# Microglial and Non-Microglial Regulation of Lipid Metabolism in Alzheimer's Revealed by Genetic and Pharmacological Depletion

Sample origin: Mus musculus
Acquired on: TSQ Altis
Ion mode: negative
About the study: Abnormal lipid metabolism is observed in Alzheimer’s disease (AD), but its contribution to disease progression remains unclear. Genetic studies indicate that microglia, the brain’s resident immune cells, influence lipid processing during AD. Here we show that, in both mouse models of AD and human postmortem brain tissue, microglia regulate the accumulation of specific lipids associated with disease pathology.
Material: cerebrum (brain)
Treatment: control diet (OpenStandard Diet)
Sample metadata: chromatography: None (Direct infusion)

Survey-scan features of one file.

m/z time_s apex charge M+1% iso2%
612.3 28 4.4e4 - - -
785.1 28 4.1e4 - - -
894.4 28 3.8e4 - - -
629.6 28 3.7e4 - - -
980.5 28 3.2e4 - - -
826.8 28 3.1e4 - - -
952.2 28 2.9e4 - - -
909.8 28 2.8e4 - - -
897.9 28 2.8e4 - - -
656.0 29 7.2e4 - - -
608.9 29 6.3e4 - - -
777.4 29 5.7e4 - - -
677.2 29 5.7e4 - - -
861.0 29 5.6e4 - - -
718.4 29 5.6e4 - - -
634.6 29 5.3e4 - - -
643.0 29 5.3e4 - - -
843.4 29 5.0e4 - - -
894.8 29 4.1e4 - - -
715.3 29 3.8e4 - - -
917.4 29 3.3e4 - - -
871.8 29 2.8e4 - - -
846.1 29 2.7e4 - - -
919.8 29 2.7e4 - - -
720.7 30 6.0e4 - - -
611.9 30 5.7e4 - - -
755.4 30 5.1e4 - - -
963.6 30 4.4e4 - - -
958.9 30 4.0e4 - - -
950.7 30 3.9e4 - - -
934.6 30 2.9e4 - - -
967.1 30 2.7e4 - - -
615.3 30 6.0e4 - - -
705.6 30 5.8e4 - - -
647.0 30 5.7e4 - - -
677.5 30 5.4e4 - - -
617.9 30 4.7e4 - - -
897.4 30 4.5e4 - - -
831.3 30 4.4e4 - - -
913.5 30 4.3e4 - - -
803.2 30 3.7e4 - - -
688.6 31 6.9e4 - - -
911.6 31 3.8e4 - - -
945.6 31 3.6e4 - - -
853.9 31 3.4e4 - - -
789.8 32 9.4e4 - - -
675.7 32 6.3e4 - - -
739.9 32 5.8e4 - - -
844.2 32 5.7e4 - - -
666.9 32 5.7e4 - - -
743.7 32 4.4e4 - - -
957.2 32 3.6e4 - - -
926.6 32 3.6e4 - - -
737.5 33 7.3e4 - - -
798.4 33 5.6e4 - - -
689.3 33 5.5e4 1 68 -
661.9 33 5.1e4 - - -
637.0 33 4.9e4 - - -
965.3 33 3.5e4 - - -
997.4 33 2.6e4 - - -
730.8 34 7.7e4 - - -
738.7 34 6.4e4 - - -
614.6 34 6.3e4 - - -
657.5 34 5.6e4 - - -
717.5 34 5.1e4 - - -
672.3 34 5.0e4 - - -
958.1 34 4.7e4 - - -
621.7 34 4.7e4 - - -
627.5 34 4.5e4 - - -
877.3 34 4.4e4 - - -
638.7 34 4.4e4 - - -
917.1 34 4.3e4 - - -
980.7 34 3.6e4 - - -
896.6 34 3.3e4 - - -
673.8 34 7.0e4 - - -
986.4 34 5.4e4 - - -
715.8 34 5.3e4 - - -
728.2 34 5.2e4 - - -
650.6 34 4.9e4 - - -
660.6 34 4.9e4 - - -
898.5 34 4.6e4 - - -
813.0 34 3.2e4 - - -
871.6 34 3.0e4 - - -
969.0 34 1.6e4 - - -
618.4 35 5.8e4 - - -
634.0 35 5.5e4 - - -
913.0 35 3.7e4 - - -
954.0 35 3.1e4 - - -
956.1 35 2.7e4 - - -
932.4 35 2.4e4 - - -
739.3 36 6.2e4 - - -
667.4 36 5.0e4 - - -
890.4 36 4.8e4 - - -
831.6 36 4.8e4 - - -
893.6 36 4.7e4 - - -
707.6 36 4.3e4 - - -
802.7 36 3.3e4 - - -
999.5 36 2.9e4 - - -
727.1 37 8.3e4 - - -
832.7 37 7.1e4 - - -
760.6 37 6.2e4 - - -
858.7 37 5.8e4 - - -
633.2 37 4.7e4 - - -
656.5 37 4.6e4 - - -
875.4 37 4.1e4 - - -
966.3 37 3.3e4 1 78 -
938.4 37 3.0e4 - - -
914.7 37 3.0e4 - - -
931.7 37 2.8e4 - - -
993.8 37 2.4e4 - - -
619.0 38 6.0e4 - - -
675.3 38 5.7e4 - - -
949.6 38 5.2e4 - - -
824.0 38 5.1e4 - - -
671.8 38 4.6e4 - - -
989.6 38 4.3e4 - - -
874.2 38 3.9e4 - - -
918.0 38 3.7e4 - - -
933.2 38 3.3e4 - - -
998.5 38 2.6e4 - - -
606.0 38 7.5e4 - - -
685.5 38 7.1e4 - - -
741.4 38 6.5e4 - - -
866.5 38 4.5e4 - - -
632.4 38 4.3e4 - - -
613.5 38 4.0e4 - - -
904.7 38 3.9e4 - - -
869.6 38 3.7e4 - - -
939.8 38 3.2e4 - - -
991.0 38 2.9e4 - - -
966.8 38 2.8e4 1 92 -
754.4 39 7.6e4 - - -
653.2 39 5.2e4 - - -
664.4 39 5.1e4 - - -
616.6 39 4.8e4 - - -
758.8 39 4.7e4 - - -
610.7 39 4.5e4 - - -
943.9 39 4.1e4 - - -
855.0 39 3.9e4 - - -
946.8 39 3.5e4 - - -
913.7 39 2.8e4 - - -
953.4 39 2.3e4 - - -
738.4 40 1.0e5 - - -
783.6 40 6.6e4 - - -
621.0 40 6.4e4 - - -
663.3 40 3.9e4 - - -
963.5 40 3.6e4 - - -
847.3 40 3.3e4 - - -
970.4 40 3.0e4 - - -
669.0 41 6.7e4 - - -
732.0 41 5.9e4 - - -
673.2 41 5.6e4 - - -
813.5 41 5.3e4 - - -
616.2 41 5.1e4 - - -
706.5 41 4.3e4 - - -
715.1 41 4.2e4 - - -
703.7 41 3.9e4 - - -
799.9 41 2.9e4 - - -
930.7 41 2.8e4 - - -
726.0 42 8.4e4 - - -
751.9 42 8.2e4 - - -
845.9 42 5.2e4 - - -
783.2 42 5.1e4 - - -
659.4 42 5.0e4 - - -
905.6 42 4.6e4 - - -
856.9 42 4.2e4 - - -
870.4 42 3.8e4 - - -
940.4 42 3.6e4 - - -
981.4 42 3.2e4 - - -
967.4 42 3.1e4 - - -
993.0 42 2.4e4 - - -
671.1 42 5.6e4 - - -
681.0 42 5.4e4 - - -
942.6 42 5.0e4 - - -
718.0 42 4.6e4 - - -
661.4 42 4.2e4 - - -
926.8 42 3.3e4 1 79 -
892.2 42 3.1e4 - - -
996.9 42 2.8e4 - - -
995.0 42 2.5e4 - - -
667.9 43 5.6e4 - - -
881.1 43 5.0e4 - - -
612.4 43 4.7e4 - - -
920.2 43 4.6e4 - - -
721.3 43 4.6e4 - - -
945.9 43 4.3e4 - - -
949.1 43 4.2e4 - - -
655.5 43 3.9e4 - - -
880.4 43 3.6e4 - - -
969.4 43 3.2e4 - - -
936.2 43 3.0e4 - - -
860.2 44 5.9e4 - - -
884.3 44 5.2e4 - - -
840.0 44 5.1e4 - - -
758.4 44 4.9e4 - - -
957.8 44 4.0e4 - - -
714.1 44 3.9e4 - - -
911.4 44 2.8e4 - - -
829.6 44 1.9e4 - - -
783.7 45 6.4e4 - - -
